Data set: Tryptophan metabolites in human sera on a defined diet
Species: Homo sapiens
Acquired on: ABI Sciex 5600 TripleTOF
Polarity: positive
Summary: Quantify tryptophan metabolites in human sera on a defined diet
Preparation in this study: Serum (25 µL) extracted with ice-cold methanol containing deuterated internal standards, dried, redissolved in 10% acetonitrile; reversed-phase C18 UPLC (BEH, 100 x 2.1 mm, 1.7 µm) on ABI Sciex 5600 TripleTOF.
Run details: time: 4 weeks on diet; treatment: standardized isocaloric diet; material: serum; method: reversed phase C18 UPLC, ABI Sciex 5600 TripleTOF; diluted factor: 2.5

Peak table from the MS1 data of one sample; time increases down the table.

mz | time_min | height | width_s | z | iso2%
154.982 | 6.52 | 5.9e1 | 41 | - | -
91.512 | 6.52 | 5.7e1 | 23 | - | -
195.932 | 6.56 | 6.7e2 | 11 | - | -
235.117 | 6.56 | 5.7e2 | 23 | - | -
87.050 | 6.56 | 4.6e2 | 11 | - | -
236.193 | 6.56 | 4.5e2 | 14 | - | -
352.354 | 6.56 | 4.5e2 | 34 | - | -
113.045 | 6.56 | 3.9e2 | 14 | - | -
171.013 | 6.56 | 3.1e2 | 9 | - | -
371.359 | 6.56 | 3.1e2 | 16 | - | -
413.317 | 6.56 | 2.7e2 | 14 | - | -
141.002 | 6.56 | 2.7e2 | 11 | - | -
61.012 | 6.56 | 2.5e2 | 16 | - | -
90.954 | 6.56 | 2.3e2 | 11 | - | -
279.124 | 6.56 | 2.2e2 | 16 | - | -
123.091 | 6.56 | 2.2e2 | 14 | - | -
87.949 | 6.56 | 2.0e2 | 16 | - | -
153.142 | 6.56 | 2.0e2 | 11 | - | -
219.920 | 6.56 | 2.0e2 | 18 | - | -
184.904 | 6.56 | 1.6e2 | 11 | - | -
101.971 | 6.56 | 1.6e2 | 18 | - | -
101.068 | 6.56 | 1.6e2 | 14 | - | -
144.114 | 6.56 | 1.6e2 | 11 | - | -
185.004 | 6.56 | 1.4e2 | 9 | - | -
177.071 | 6.56 | 1.4e2 | 7 | - | -
123.127 | 6.56 | 8.8e1 | 28 | - | -
81.942 | 6.56 | 7.2e1 | 9 | - | -
72.086 | 6.56 | 6.7e1 | 39 | - | -
203.076 | 6.60 | 1.4e2 | 14 | - | -
175.052 | 6.75 | 6.1e2 | 7 | - | -
347.244 | 6.75 | 4.1e2 | 21 | - | -
146.074 | 6.75 | 3.8e2 | 14 | - | -
181.104 | 6.75 | 3.4e2 | 14 | - | -
137.075 | 6.75 | 2.5e2 | 18 | - | -
135.093 | 6.75 | 1.2e2 | 18 | - | -
143.121 | 6.75 | 3.8e1 | 14 | - | -
223.119 | 6.79 | 4.0e2 | 16 | - | -
183.121 | 6.79 | 2.2e2 | 21 | - | -
187.080 | 6.79 | 2.1e2 | 18 | - | -
177.071 | 6.79 | 1.7e2 | 14 | - | -
169.139 | 6.79 | 1.3e2 | 14 | - | -
151.090 | 6.79 | 1.2e2 | 16 | - | -
186.170 | 6.79 | 1.2e2 | 18 | - | -
75.050 | 6.79 | 4.9e1 | 16 | - | -
325.260 | 6.83 | 1.6e2 | 14 | - | -
74.065 | 6.83 | 6.9e1 | 136 | - | -
207.124 | 6.83 | 6.5e1 | 18 | - | -
121.111 | 6.86 | 4.4e2 | 11 | - | -
165.987 | 6.86 | 4.3e2 | 9 | - | -
149.107 | 6.86 | 4.2e2 | 11 | - | -
155.122 | 6.86 | 4.2e2 | 11 | - | -
139.124 | 6.86 | 4.2e2 | 9 | - | -
193.985 | 6.86 | 2.8e2 | 9 | - | -
285.165 | 6.86 | 2.6e2 | 21 | - | -
167.124 | 6.86 | 2.3e2 | 16 | - | -
159.980 | 6.86 | 2.2e2 | 30 | - | -
126.981 | 6.86 | 1.6e2 | 21 | - | -
110.970 | 6.86 | 1.3e2 | 80 | - | -
163.127 | 6.86 | 1.2e2 | 9 | - | -
182.100 | 6.86 | 1.0e2 | 11 | - | -
138.068 | 6.86 | 7.0e1 | 44 | - | -
97.072 | 6.86 | 7.0e1 | 16 | - | -
164.087 | 6.86 | 6.7e1 | 18 | - | -
131.131 | 6.86 | 6.5e1 | 25 | - | -
223.194 | 6.86 | 6.1e1 | 23 | - | -
210.957 | 6.86 | 5.4e1 | 11 | - | -
186.005 | 6.86 | 5.0e1 | 25 | - | -
122.091 | 6.86 | 4.1e1 | 25 | - | -
267.151 | 6.90 | 3.8e2 | 21 | - | -
137.109 | 6.90 | 2.5e2 | 14 | - | -
119.097 | 6.90 | 2.1e2 | 11 | - | -
195.120 | 6.90 | 1.6e2 | 11 | - | -
245.164 | 6.90 | 1.4e2 | 21 | - | -
191.955 | 6.90 | 8.5e1 | 25 | - | -
83.946 | 6.90 | 5.2e1 | 37 | - | -
79.004 | 6.90 | 5.0e1 | 18 | - | -
335.164 | 6.94 | 7.7e2 | 9 | - | -
352.351 | 6.94 | 7.1e2 | 18 | - | -
145.944 | 6.94 | 6.9e2 | 25 | - | -
98.969 | 6.94 | 6.5e2 | 28 | - | -
186.976 | 6.94 | 6.1e2 | 34 | - | -
195.933 | 6.94 | 5.8e2 | 51 | - | -
236.194 | 6.94 | 5.8e2 | 11 | - | -
113.973 | 6.94 | 5.4e2 | 18 | - | -
251.212 | 6.94 | 4.6e2 | 16 | - | -
126.975 | 6.94 | 4.3e2 | 23 | - | -
203.074 | 6.94 | 4.1e2 | 11 | - | -
391.332 | 6.94 | 3.9e2 | 11 | - | -
199.116 | 6.94 | 3.9e2 | 25 | - | -
219.198 | 6.94 | 3.9e2 | 18 | - | -
130.062 | 6.94 | 3.8e2 | 28 | - | -
157.102 | 6.94 | 3.6e2 | 11 | - | -
114.981 | 6.94 | 3.5e2 | 25 | - | -
159.978 | 6.94 | 3.5e2 | 23 | - | -
371.361 | 6.94 | 3.3e2 | 21 | - | -
117.969 | 6.94 | 3.0e2 | 16 | - | -
279.124 | 6.94 | 2.9e2 | 9 | - | -
193.104 | 6.94 | 2.8e2 | 18 | - | -
302.231 | 6.94 | 2.5e2 | 9 | - | -
313.180 | 6.94 | 2.2e2 | 21 | - | -
230.163 | 6.94 | 2.2e2 | 14 | - | -
243.912 | 6.94 | 2.1e2 | 14 | - | -
129.081 | 6.94 | 2.1e2 | 23 | - | -
179.125 | 6.94 | 2.1e2 | 14 | - | -
112.086 | 6.94 | 2.1e2 | 16 | - | -
225.136 | 6.94 | 2.1e2 | 23 | - | -
140.106 | 6.94 | 2.0e2 | 74 | - | -
171.167 | 6.94 | 2.0e2 | 14 | - | -
169.101 | 6.94 | 2.0e2 | 18 | - | -
125.997 | 6.94 | 2.0e2 | 14 | - | -
135.958 | 6.94 | 1.9e2 | 11 | - | -
135.129 | 6.94 | 1.9e2 | 18 | - | -
361.226 | 6.94 | 1.8e2 | 16 | - | -
249.136 | 6.94 | 1.8e2 | 16 | - | -
94.973 | 6.94 | 1.8e2 | 18 | - | -
111.090 | 6.94 | 1.6e2 | 21 | - | -
108.053 | 6.94 | 1.5e2 | 16 | - | -
90.954 | 6.94 | 1.5e2 | 18 | - | -
135.056 | 6.94 | 1.5e2 | 18 | - | -
270.308 | 6.94 | 1.4e2 | 14 | - | -
225.983 | 6.94 | 1.4e2 | 11 | - | -
98.067 | 6.94 | 1.4e2 | 14 | - | -
110.018 | 6.94 | 1.3e2 | 21 | - | -
245.911 | 6.94 | 1.3e2 | 14 | - | -
140.000 | 6.94 | 1.2e2 | 30 | - | -
107.959 | 6.94 | 1.2e2 | 21 | - | -
200.096 | 6.94 | 1.1e2 | 9 | - | -
165.077 | 6.94 | 1.1e2 | 18 | - | -
170.135 | 6.94 | 1.0e2 | 25 | - | -
154.979 | 6.94 | 1.0e2 | 18 | - | -
115.098 | 6.94 | 9.8e1 | 41 | - | -
102.021 | 6.94 | 9.8e1 | 28 | - | -
194.106 | 6.94 | 9.6e1 | 16 | - | -
247.918 | 6.94 | 8.1e1 | 25 | - | -
195.141 | 6.94 | 7.3e1 | 21 | - | -
158.096 | 6.94 | 7.2e1 | 23 | - | -
153.068 | 6.94 | 6.4e1 | 21 | - | -
193.940 | 6.94 | 6.1e1 | 25 | - | -
133.040 | 6.94 | 5.9e1 | 32 | - | -
108.970 | 6.94 | 5.3e1 | 23 | - | -
84.003 | 6.98 | 1.7e2 | 25 | - | -
69.999 | 7.02 | 4.1e2 | 9 | - | -
99.976 | 7.02 | 4.1e2 | 16 | - | -
229.169 | 7.02 | 2.5e2 | 14 | - | -
56.968 | 7.02 | 2.5e2 | 60 | - | -
91.061 | 7.02 | 2.3e2 | 21 | - | -
145.064 | 7.02 | 2.0e2 | 25 | - | -
144.077 | 7.02 | 1.5e2 | 14 | - | -
235.192 | 7.02 | 1.2e2 | 16 | - | -
64.002 | 7.02 | 9.8e1 | 28 | - | -
129.984 | 7.02 | 7.0e1 | 18 | - | -
149.059 | 7.06 | 1.9e2 | 9 | - | -
153.142 | 7.09 | 2.8e2 | 11 | - | -
197.936 | 7.09 | 6.2e1 | 21 | - | -
235.018 | 7.13 | 2.6e2 | 12 | - | -
279.151 | 7.13 | 1.4e2 | 16 | - | -
237.138 | 7.13 | 9.4e1 | 16 | - | -
158.169 | 7.13 | 5.8e1 | 46 | - | -
196.123 | 7.13 | 4.3e1 | 16 | - | -
391.276 | 7.17 | 2.9e2 | 16 | - | -
209.138 | 7.17 | 1.3e2 | 37 | - | -
213.135 | 7.17 | 9.8e1 | 18 | - | -
134.073 | 7.25 | 5.6e2 | 7 | - | -
97.973 | 7.25 | 3.6e2 | 53 | - | -
221.140 | 7.25 | 1.0e2 | 34 | - | -
96.053 | 7.25 | 6.7e1 | 37 | - | -
111.972 | 7.25 | 5.1e1 | 16 | - | -
271.145 | 7.25 | 4.2e1 | 21 | - | -
141.001 | 7.32 | 1.6e2 | 39 | - | -
138.992 | 7.32 | 1.1e2 | 51 | - | -
181.104 | 7.32 | 1.0e2 | 28 | - | -
141.082 | 7.32 | 7.3e1 | 9 | - | -
269.167 | 7.36 | 4.7e2 | 18 | - | -
341.136 | 7.36 | 3.4e2 | 12 | - | -
301.180 | 7.36 | 3.4e2 | 28 | - | -
355.147 | 7.36 | 2.7e2 | 9 | - | -
241.278 | 7.36 | 2.5e2 | 55 | - | -
235.195 | 7.36 | 2.5e2 | 9 | - | -
353.358 | 7.36 | 2.4e2 | 18 | - | -
135.957 | 7.36 | 2.3e2 | 14 | - | -
315.210 | 7.36 | 2.0e2 | 14 | - | -
171.096 | 7.36 | 2.0e2 | 23 | - | -
163.091 | 7.36 | 1.7e2 | 14 | - | -
167.089 | 7.36 | 1.6e2 | 18 | - | -
175.995 | 7.36 | 1.4e2 | 28 | - | -
129.982 | 7.36 | 1.4e2 | 12 | - | -
405.258 | 7.36 | 1.3e2 | 16 | - | -
145.062 | 7.36 | 1.3e2 | 18 | - | -
172.010 | 7.36 | 1.2e2 | 46 | - | -
140.001 | 7.36 | 1.2e2 | 30 | - | -
132.016 | 7.36 | 1.1e2 | 53 | - | -
217.882 | 7.36 | 1.1e2 | 18 | - | -
109.073 | 7.36 | 1.1e2 | 21 | - | -
138.000 | 7.36 | 1.0e2 | 28 | - | -
182.980 | 7.36 | 9.0e1 | 53 | - | -
102.961 | 7.36 | 8.9e1 | 16 | - | -
115.950 | 7.36 | 8.9e1 | 39 | - | -
131.964 | 7.36 | 8.9e1 | 18 | - | -
172.115 | 7.36 | 8.7e1 | 48 | - | -
358.239 | 7.36 | 6.3e1 | 28 | - | -
